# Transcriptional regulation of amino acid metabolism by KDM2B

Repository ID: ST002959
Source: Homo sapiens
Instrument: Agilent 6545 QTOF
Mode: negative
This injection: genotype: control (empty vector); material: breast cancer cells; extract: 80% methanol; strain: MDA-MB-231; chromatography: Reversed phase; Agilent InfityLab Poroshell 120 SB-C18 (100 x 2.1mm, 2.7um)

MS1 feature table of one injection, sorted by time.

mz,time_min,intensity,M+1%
233.154,0.09,5.2e4,19
207.836,0.31,7.8e4,-
207.931,0.46,7.1e4,-
151.060,0.58,3.8e4,-
219.031,0.62,5.1e4,-
135.029,0.64,2.3e5,-
207.931,0.68,8.0e4,-
190.928,0.81,1.3e5,-
409.267,0.92,7.2e4,16
178.977,0.94,2.5e5,4
644.276,0.94,2.1e5,26
352.209,0.94,1.7e5,15
206.972,0.94,1.4e5,-
626.265,0.94,1.2e5,27
342.180,0.94,6.4e4,16
222.984,0.94,4.7e4,-
634.246,0.94,4.7e4,24
174.045,0.96,7.9e4,-
164.926,0.96,2.7e5,-
166.923,0.96,9.1e4,-
138.920,0.96,8.9e4,14
289.058,0.96,7.8e4,-
210.949,0.98,4.2e4,-
120.953,0.99,2.1e5,-
278.907,0.99,2.0e5,12
304.915,0.99,1.3e5,-
234.977,0.99,1.2e5,-
122.951,0.99,8.0e4,-
176.825,0.99,4.8e4,-
420.184,0.99,4.2e4,-
694.238,0.99,3.9e4,36
254.898,0.99,3.9e4,-
215.868,0.99,3.7e4,-
114.987,1.00,3.5e5,-
500.920,1.00,3.5e5,-
204.966,1.00,3.3e5,-
102.987,1.00,3.2e5,-
516.898,1.00,3.1e5,47
302.969,1.00,2.5e5,29
502.917,1.00,2.4e5,37
501.921,1.00,2.1e5,-
312.903,1.00,2.0e5,-
376.910,1.00,1.6e5,-
189.989,1.00,1.5e5,-
146.960,1.00,1.5e5,-
154.932,1.00,1.5e5,-
276.954,1.00,1.4e5,-
418.895,1.00,1.3e5,23
378.908,1.00,1.3e5,30
474.922,1.00,1.2e5,31
172.993,1.00,1.1e5,-
332.980,1.00,1.1e5,28
186.972,1.00,1.1e5,-
390.934,1.00,1.1e5,-
318.946,1.00,9.4e4,12
246.961,1.00,9.4e4,-
322.941,1.00,8.6e4,28
156.929,1.00,8.2e4,-
200.919,1.00,8.1e4,-
532.876,1.00,7.5e4,44
377.912,1.00,7.2e4,-
266.925,1.00,6.6e4,-
163.041,1.00,6.2e4,-
588.903,1.00,5.4e4,-
252.901,1.00,5.1e4,-
394.884,1.00,5.0e4,-
488.902,1.00,4.9e4,-
616.898,1.00,4.6e4,-
292.929,1.00,4.4e4,-
348.958,1.00,4.3e4,-
416.950,1.00,4.0e4,-
244.963,1.01,2.6e5,-
190.986,1.01,2.0e5,-
314.900,1.01,1.4e5,16
245.964,1.01,9.2e4,-
110.941,1.01,4.8e4,-
591.904,1.02,1.0e5,-
324.964,1.04,2.3e5,-
728.877,1.04,5.5e4,-
718.855,1.05,3.5e5,33
376.969,1.05,1.9e5,-
578.870,1.05,1.4e5,-
884.845,1.05,1.3e5,-
645.888,1.06,3.3e5,-
906.840,1.06,2.8e5,47
974.826,1.06,2.1e5,-
611.894,1.06,1.6e5,-
827.856,1.06,1.3e5,-
804.860,1.06,1.1e5,-
869.837,1.06,6.7e4,-
944.811,1.07,3.2e5,-
816.357,1.07,1.8e5,-
997.829,1.07,1.6e5,-
674.865,1.07,1.6e5,-
742.855,1.07,1.4e5,-
767.858,1.07,1.1e5,-
925.826,1.07,1.1e5,-
646.858,1.07,1.0e5,-
835.843,1.07,1.0e5,-
903.831,1.07,1.0e5,-
753.852,1.07,9.5e4,-
470.868,1.08,3.3e5,-
308.980,1.08,2.8e5,-
128.958,1.08,2.8e5,-
693.856,1.08,2.1e5,-
895.843,1.08,1.1e5,-
196.946,1.08,8.6e4,-
134.942,1.12,2.6e5,-
381.763,1.13,2.7e5,-
368.758,1.13,2.1e5,-
527.658,1.14,3.5e5,-
497.680,1.14,2.9e5,-
535.645,1.14,2.3e5,-
615.594,1.14,2.0e5,-
409.745,1.14,2.0e5,-
424.719,1.14,1.8e5,-
565.624,1.14,1.7e5,-
366.761,1.14,1.7e5,-
308.801,1.14,1.3e5,-
585.616,1.15,2.0e5,-
507.663,1.15,1.9e5,-
140.917,1.15,1.6e5,-
447.709,1.15,1.6e5,-
673.554,1.15,1.2e5,-
818.452,1.15,1.2e5,-
660.549,1.16,3.6e5,-
581.591,1.16,2.9e5,-
551.612,1.16,2.1e5,-
623.584,1.16,1.7e5,-
525.629,1.16,1.6e5,-
691.517,1.16,1.4e5,-
669.526,1.16,1.2e5,-
645.572,1.16,1.1e5,-
597.558,1.16,1.0e5,-
600.593,1.17,2.9e5,-
583.588,1.17,1.7e5,-
838.418,1.17,1.3e5,-
682.542,1.17,1.1e5,-
168.856,1.18,3.7e5,-
626.583,1.18,3.3e5,-
380.741,1.18,3.1e5,-
658.552,1.18,2.6e5,-
426.715,1.18,2.5e5,-
428.712,1.18,2.3e5,-
641.548,1.18,1.8e5,-
118.929,1.18,1.8e5,-
760.491,1.18,1.7e5,-
300.749,1.18,1.6e5,-
856.423,1.18,1.5e5,-
719.496,1.18,1.4e5,-
735.472,1.18,1.2e5,-
351.761,1.18,1.2e5,-
349.764,1.18,9.9e4,-
252.840,1.18,9.1e4,-
573.604,1.20,3.6e5,-
379.742,1.20,3.6e5,-
636.521,1.20,3.6e5,-
602.588,1.20,3.5e5,-
718.506,1.20,3.4e5,-
553.610,1.20,3.3e5,-
524.662,1.20,3.3e5,-
543.626,1.20,3.1e5,-
634.524,1.20,3.0e5,-
546.624,1.20,3.0e5,-
674.511,1.20,3.0e5,-
662.544,1.20,3.0e5,-
552.612,1.20,2.9e5,-
680.501,1.20,2.9e5,-
523.631,1.20,2.8e5,-
814.392,1.20,2.8e5,-
804.452,1.20,2.6e5,-
604.585,1.20,2.4e5,-
603.583,1.20,2.3e5,-
700.536,1.20,2.3e5,-
704.533,1.20,2.2e5,-
609.571,1.20,2.2e5,-
488.664,1.20,2.0e5,-
649.528,1.20,2.0e5,-
495.651,1.20,2.0e5,-
521.633,1.20,1.9e5,-
483.670,1.20,1.9e5,-
579.593,1.20,1.8e5,-
836.419,1.20,1.8e5,-
696.477,1.20,1.8e5,-
776.461,1.20,1.7e5,77
505.667,1.20,1.7e5,-
633.559,1.20,1.5e5,-
310.799,1.20,1.4e5,-
727.485,1.20,1.3e5,-
780.451,1.20,1.2e5,-
858.417,1.20,1.2e5,-
758.495,1.20,1.0e5,-
664.541,1.20,9.4e4,-
416.667,1.20,9.1e4,-
487.664,1.21,3.4e5,-
517.776,1.21,3.4e5,-
451.867,1.21,3.4e5,-
494.812,1.21,3.4e5,-
624.586,1.21,3.3e5,-
455.690,1.21,3.1e5,-
790.431,1.21,3.0e5,-
575.735,1.21,3.0e5,-
405.717,1.21,2.7e5,-
369.749,1.21,2.6e5,-
427.707,1.21,2.2e5,-
355.842,1.21,1.8e5,-
449.870,1.21,1.8e5,-
378.893,1.21,1.6e5,-
463.676,1.21,8.8e4,-
457.822,1.22,3.3e5,-
391.912,1.22,3.3e5,-
183.035,1.22,3.2e5,-
239.925,1.22,3.1e5,-
335.950,1.22,3.1e5,-
275.994,1.22,3.1e5,-
154.061,1.22,2.9e5,-
579.778,1.22,2.5e5,-
299.880,1.22,2.5e5,-
297.883,1.22,2.4e5,-
176.008,1.22,2.3e5,-
357.839,1.22,2.0e5,-
513.868,1.22,2.0e5,-
131.045,1.22,1.5e5,-
161.045,1.23,3.6e5,-
380.938,1.23,3.2e5,-
214.048,1.23,3.0e5,-
277.991,1.23,2.7e5,-
455.909,1.23,2.6e5,-
382.935,1.23,2.5e5,-
440.894,1.23,2.2e5,-
126.002,1.23,2.0e5,-
177.040,1.23,1.5e5,-
350.031,1.23,1.4e5,-
332.947,1.23,1.4e5,-
329.112,1.23,1.1e5,-
575.867,1.23,1.1e5,-
138.913,1.24,3.7e5,-
290.861,1.24,3.6e5,-
294.069,1.24,3.3e5,-
242.080,1.24,3.1e5,-
512.760,1.24,3.1e5,-
523.864,1.24,2.8e5,-
457.954,1.24,2.2e5,-
525.860,1.24,2.1e5,-
189.034,1.24,2.0e5,-
342.874,1.24,1.8e5,-
442.938,1.24,1.8e5,-
474.787,1.24,1.7e5,-
225.061,1.24,1.7e5,-
399.995,1.24,1.7e5,-
212.023,1.24,1.4e5,-
117.018,1.24,1.4e5,-
361.919,1.24,1.3e5,-
163.024,1.24,1.2e5,-
464.738,1.24,1.0e5,-
469.989,1.24,1.0e5,-
471.987,1.24,7.8e4,-
596.742,1.24,7.8e4,-
156.006,1.24,7.0e4,-
625.883,1.25,3.7e5,-
527.904,1.25,3.6e5,-
286.060,1.25,3.6e5,-
445.919,1.25,3.4e5,-
435.040,1.25,3.2e5,-
378.013,1.25,3.2e5,-
247.057,1.25,3.1e5,-
256.876,1.25,3.1e5,-
348.820,1.25,3.1e5,-
323.079,1.25,2.8e5,-
696.765,1.25,2.8e5,-
501.881,1.25,2.8e5,-
435.972,1.25,2.8e5,-
585.862,1.25,2.7e5,-
316.013,1.25,2.7e5,-
172.898,1.25,2.6e5,-
603.899,1.25,2.5e5,-
259.022,1.25,2.4e5,-
281.978,1.25,2.4e5,-
497.972,1.25,2.4e5,-
563.881,1.25,2.3e5,-
318.877,1.25,2.3e5,-
367.105,1.25,2.3e5,-
218.932,1.25,2.3e5,-
412.031,1.25,2.2e5,-
516.802,1.25,2.2e5,-
475.989,1.25,2.2e5,-
647.864,1.25,2.0e5,-
467.901,1.25,1.9e5,-
643.822,1.25,1.8e5,-
574.760,1.25,1.7e5,-
503.879,1.25,1.7e5,-
478.828,1.25,1.6e5,-
365.073,1.25,1.6e5,-
536.787,1.25,1.5e5,-
476.783,1.25,1.5e5,-
554.999,1.25,1.4e5,-
470.775,1.25,1.4e5,-
452.049,1.25,1.4e5,-
492.999,1.25,1.3e5,-
352.028,1.25,1.3e5,-
541.899,1.25,1.2e5,-
685.007,1.25,1.2e5,-
110.000,1.25,1.1e5,-
763.782,1.25,1.1e5,-
519.953,1.25,9.6e4,-
517.910,1.25,9.6e4,-
258.873,1.25,9.3e4,-
269.039,1.25,9.2e4,-
598.787,1.25,9.1e4,-
193.998,1.25,8.9e4,-
180.033,1.25,8.3e4,-
374.861,1.25,8.2e4,-
683.841,1.25,8.1e4,-
531.990,1.25,8.0e4,-
621.840,1.25,7.6e4,-
322.083,1.25,7.5e4,-
656.746,1.25,6.2e4,-
410.820,1.26,2.9e5,-
674.781,1.26,2.9e5,-
572.763,1.26,2.8e5,-
372.864,1.26,2.7e5,-
230.858,1.26,2.6e5,-
343.091,1.26,2.5e5,-
468.778,1.26,2.2e5,-
652.801,1.26,2.1e5,-
634.765,1.26,2.1e5,-
171.005,1.26,2.1e5,-
122.974,1.26,1.7e5,-
152.001,1.26,1.5e5,-
705.822,1.26,1.5e5,-
454.951,1.26,1.5e5,-
632.719,1.26,1.2e5,-
316.909,1.26,1.1e5,-
594.745,1.26,1.1e5,-
571.431,1.26,1.1e5,-
430.823,1.26,1.0e5,-
237.018,1.26,9.7e4,-
272.000,1.26,7.6e4,-
432.819,1.26,7.1e4,-
157.036,1.27,3.0e5,-
300.049,1.27,2.6e5,-
405.091,1.27,1.7e5,-
521.970,1.27,1.4e5,-
168.835,1.27,1.3e5,-
354.828,1.27,1.3e5,-
542.451,1.27,1.2e5,-
526.035,1.27,9.7e4,-
510.429,1.27,8.3e4,-
261.073,1.29,3.0e5,-
406.075,1.29,3.0e5,-
166.038,1.29,2.9e5,-
366.058,1.29,2.7e5,-
377.086,1.29,2.1e5,-
222.007,1.29,1.8e5,-
867.974,1.29,1.7e5,-
824.010,1.29,1.5e5,-
704.052,1.29,1.4e5,-
511.451,1.29,1.4e5,-
845.994,1.29,1.2e5,-
486.017,1.29,9.5e4,-
326.927,1.29,9.0e4,-
260.089,1.29,8.9e4,-
176.056,1.29,8.7e4,-
303.033,1.29,6.6e4,-
229.011,1.29,6.2e4,-
233.078,1.30,3.4e5,-
88.039,1.30,3.0e5,-
428.058,1.30,2.3e5,-
343.956,1.30,1.4e5,-
304.944,1.30,1.2e5,-
318.059,1.30,1.2e5,-
253.050,1.30,1.1e5,-
288.950,1.30,9.0e4,-
541.430,1.30,8.7e4,-
188.020,1.30,7.9e4,-
763.990,1.30,6.1e4,-
201.801,1.31,2.1e5,-
188.896,1.31,9.4e4,-
346.072,1.31,6.9e4,-
436.967,1.31,6.7e4,-
925.934,1.31,5.7e4,-
320.999,1.31,5.1e4,-
522.954,1.32,1.8e5,-
153.867,1.32,1.6e5,-
344.075,1.32,1.5e5,-
283.079,1.32,9.9e4,-
264.926,1.32,9.0e4,-
424.016,1.32,8.8e4,-
201.087,1.32,8.7e4,-
286.934,1.32,8.4e4,-
368.054,1.32,8.3e4,-
193.815,1.32,8.1e4,-
246.915,1.32,8.0e4,-
224.933,1.32,7.2e4,-
759.127,1.32,6.5e4,-
567.052,1.32,6.4e4,-
539.911,1.32,5.9e4,-
462.692,1.32,5.8e4,-
596.848,1.32,4.2e4,-
149.044,1.33,2.6e5,-
